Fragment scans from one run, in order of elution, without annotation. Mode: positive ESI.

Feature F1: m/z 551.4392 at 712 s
254.278 5
284.296 5
298.339 4
411.226 4
483.264 4
528.140 5
547.273 6
548.501 5
548.619 6
549.448 9
549.491 4
551.442 100

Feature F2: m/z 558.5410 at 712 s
299.217 16
421.403 16
427.428 56
445.447 26
454.434 17
459.455 33
461.465 16
477.466 89
478.465 50
493.455 42
495.476 100
496.479 29
497.489 19
513.486 63

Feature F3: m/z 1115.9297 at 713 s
535.469 100
536.472 41
537.473 8
603.457 36
604.458 15
605.460 4

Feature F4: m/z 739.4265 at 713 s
158.962 15
162.894 6
226.950 44
228.958 6
229.141 7
231.080 7
488.440 6
535.466 100
536.474 24
537.474 17
728.321 6
736.499 8
736.713 6
737.516 9

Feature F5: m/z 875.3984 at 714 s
158.964 31
226.950 49
361.191 9
362.926 62
535.466 100
536.472 43
536.514 17
537.486 9
541.936 10
593.287 9
703.556 10
873.492 9
873.533 9
873.635 9

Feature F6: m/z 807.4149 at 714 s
144.990 5
146.116 9
147.097 5
226.948 5
260.941 5
297.035 5
359.220 6
493.457 5
498.900 5
535.468 100
536.473 53
537.467 10
538.499 5
788.833 5

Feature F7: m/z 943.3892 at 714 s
158.962 20
211.235 10
219.158 12
226.952 68
362.925 19
379.000 11
430.913 100
434.286 10
471.474 27
472.472 10
493.467 12
535.468 17
725.354 10
941.719 15

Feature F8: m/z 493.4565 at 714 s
445.441 1
491.305 1
493.460 100

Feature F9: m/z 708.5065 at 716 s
439.203 30
440.203 14
495.265 100
496.268 68
497.265 21
551.326 77
552.332 36
553.338 12
607.392 27
663.450 58
664.457 38
665.464 15
704.452 11
708.506 97

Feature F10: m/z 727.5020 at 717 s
685.436 100
686.438 47
687.441 12
727.504 4

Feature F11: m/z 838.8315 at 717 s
135.091 10
158.965 12
173.079 50
174.078 9
176.130 13
177.137 13
226.950 100
294.939 19
362.929 9
430.911 26
431.919 10
566.891 21
634.886 11
702.858 19

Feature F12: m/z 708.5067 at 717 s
383.138 6
439.203 23
440.203 14
495.265 61
496.265 18
497.265 6
551.328 35
552.332 13
607.386 13
608.395 8
663.454 90
664.454 44
665.459 12
708.510 100

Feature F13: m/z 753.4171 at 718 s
174.935 5
175.032 5
226.951 10
441.345 7
545.110 5
684.425 6
685.365 7
685.435 100
686.441 41
709.383 7
710.387 7
711.383 7
726.468 6
753.411 11

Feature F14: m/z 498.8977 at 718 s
149.134 8
158.962 13
226.950 100
227.956 11
294.941 10
320.866 8
362.925 29
363.935 12
430.910 10
495.462 9
495.567 24
496.343 10
496.575 23
497.237 9

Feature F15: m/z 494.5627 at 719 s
135.049 3
158.961 8
159.006 3
226.951 17
242.282 3
256.266 4
294.144 3
294.984 4
326.876 3
362.928 4
492.512 3
492.670 3
492.799 3
494.564 100

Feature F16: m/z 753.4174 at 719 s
183.061 5
226.954 10
248.153 6
253.074 6
441.350 8
684.529 6
685.434 100
686.440 40
687.441 13
709.389 8
711.396 5
712.401 6
736.372 6
753.414 6

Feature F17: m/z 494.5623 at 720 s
158.967 3
223.138 3
226.950 17
242.285 6
270.310 4
296.857 3
316.656 3
339.686 3
362.926 4
422.874 3
425.124 4
456.758 3
492.552 5
494.564 100

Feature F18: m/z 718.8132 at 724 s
130.082 9
158.965 9
177.161 9
226.950 10
289.230 11
420.855 10
447.904 13
520.481 8
551.345 9
649.521 9
715.657 9
716.641 8
716.800 17
718.816 100

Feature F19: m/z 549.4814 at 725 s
226.950 4
243.943 4
317.677 4
481.264 4
497.578 4
518.322 4
545.549 4
546.364 5
546.428 4
546.577 4
547.380 5
547.504 53
547.851 4
549.486 100

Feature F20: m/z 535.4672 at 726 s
533.455 2
535.471 100

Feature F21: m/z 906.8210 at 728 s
226.950 100
227.956 15
228.957 18
362.925 20
430.910 19
537.261 19
565.250 15
566.887 18
625.270 20
626.269 16
634.870 24
770.849 19
903.568 24
904.572 22

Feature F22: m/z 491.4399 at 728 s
117.089 5
122.107 5
158.961 8
211.093 5
226.953 9
231.086 7
233.217 6
242.294 6
275.989 6
372.132 5
453.777 10
488.831 6
489.417 6
491.443 100

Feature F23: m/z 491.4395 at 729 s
217.919 3
226.946 4
283.156 3
287.159 3
302.268 4
356.194 3
405.179 3
456.775 3
468.900 3
475.959 4
488.840 4
489.425 23
489.818 3
491.443 100

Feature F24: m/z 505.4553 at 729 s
213.107 4
268.293 4
285.300 3
362.930 3
371.162 4
384.870 4
439.149 5
440.141 4
491.497 4
502.340 4
502.497 4
502.528 4
503.528 4
505.458 100

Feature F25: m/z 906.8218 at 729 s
226.952 100
362.931 30
430.915 33
498.899 33
503.245 17
538.258 31
566.891 24
608.258 18
625.270 18
634.871 15
702.861 17
770.848 32
903.566 35
904.571 32

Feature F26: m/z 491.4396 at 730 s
158.961 1
226.952 1
489.428 23
491.443 100

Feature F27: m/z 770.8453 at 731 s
158.964 20
226.951 100
252.881 9
362.924 36
430.913 38
430.970 14
432.914 12
469.464 8
498.782 8
498.901 39
566.889 38
634.873 16
634.940 8
767.610 9

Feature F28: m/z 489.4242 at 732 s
158.966 1
188.978 1
218.932 1
226.954 2
249.113 1
288.935 1
314.807 1
354.888 1
365.219 1
379.900 1
401.414 1
420.875 1
487.271 1
489.428 100

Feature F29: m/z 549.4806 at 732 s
96.940 7
243.116 7
254.285 7
257.261 8
298.341 6
337.416 7
343.394 7
385.178 7
466.537 7
546.484 10
546.582 8
547.370 13
547.503 54
549.484 100

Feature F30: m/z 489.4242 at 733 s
129.991 2
158.964 2
169.084 2
216.926 3
217.914 2
226.953 3
293.207 2
326.884 2
352.907 4
427.306 2
486.296 2
486.504 2
487.325 2
489.428 100

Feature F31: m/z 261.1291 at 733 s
188.981 5
219.093 4
250.816 4
259.034 5
259.080 4
259.286 6
261.131 100

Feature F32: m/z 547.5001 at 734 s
130.155 14
182.819 14
219.174 14
226.945 14
341.122 14
471.334 14
505.002 15
544.538 23
544.590 16
545.355 27
545.484 19
545.542 35
545.577 24
547.502 100

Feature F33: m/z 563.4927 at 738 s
158.964 41
226.953 39
267.889 7
294.933 13
310.342 6
362.925 48
430.910 26
520.572 8
528.329 6
560.500 8
560.597 8
561.385 8
561.482 100
563.499 33

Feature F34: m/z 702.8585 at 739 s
158.965 15
226.952 100
235.128 16
256.304 10
362.923 42
430.914 68
431.915 27
498.902 20
566.888 12
634.880 22
667.698 9
698.985 13
699.425 10
699.480 25

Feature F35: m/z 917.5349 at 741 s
129.991 31
158.962 36
226.950 100
263.103 35
362.931 51
453.939 30
466.538 46
493.255 30
530.843 32
565.252 38
566.969 32
789.988 65
830.530 37
917.535 76

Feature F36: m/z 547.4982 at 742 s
201.162 12
226.952 13
242.930 9
464.545 10
465.506 9
481.253 16
498.853 13
510.846 9
544.546 18
545.250 9
545.357 27
545.496 11
545.544 18
547.499 100

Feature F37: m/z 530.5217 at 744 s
52.901 16
105.070 20
193.134 18
226.953 100
284.283 15
287.186 18
423.902 16
451.776 15
463.208 16
507.769 15
511.476 15
527.542 29
528.529 22
530.523 23

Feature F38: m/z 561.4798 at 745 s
158.968 5
183.099 5
226.960 5
322.234 5
374.247 5
477.489 5
493.110 6
499.156 6
503.450 7
558.474 15
558.558 8
559.386 5
559.514 10
561.485 100

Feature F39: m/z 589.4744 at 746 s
195.134 4
272.194 4
278.335 4
296.328 5
334.342 4
362.919 3
386.015 3
406.965 3
429.032 4
472.917 4
504.453 7
586.514 4
587.526 4
589.480 100

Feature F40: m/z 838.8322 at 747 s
146.119 8
158.962 12
216.925 10
226.952 100
362.925 38
430.914 21
432.924 8
498.901 15
566.893 28
567.126 8
634.880 29
702.864 21
704.870 9
705.621 11

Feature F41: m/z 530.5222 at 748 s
158.960 45
158.986 14
159.966 14
217.124 15
226.950 96
279.182 15
294.937 23
388.368 15
463.396 16
466.022 14
510.510 16
527.434 16
528.559 21
530.528 100

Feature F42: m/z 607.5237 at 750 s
282.316 9
284.283 11
406.933 9
430.917 13
470.971 9
509.565 8
536.473 16
566.894 9
573.332 9
576.383 10
604.417 21
605.426 11
605.509 17
607.524 100

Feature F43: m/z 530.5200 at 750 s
120.986 18
158.963 27
226.952 96
242.925 18
247.884 16
321.852 21
326.880 23
362.918 18
369.392 17
410.182 19
469.465 18
502.527 17
527.314 18
530.527 100

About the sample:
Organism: Cyanobacteria
MS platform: maXis
Preparation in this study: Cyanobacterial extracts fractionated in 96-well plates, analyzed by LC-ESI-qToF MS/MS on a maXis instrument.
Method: LC-ESI-qToF MS/MS, maXis
Data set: Cyanobacteria
MassIVE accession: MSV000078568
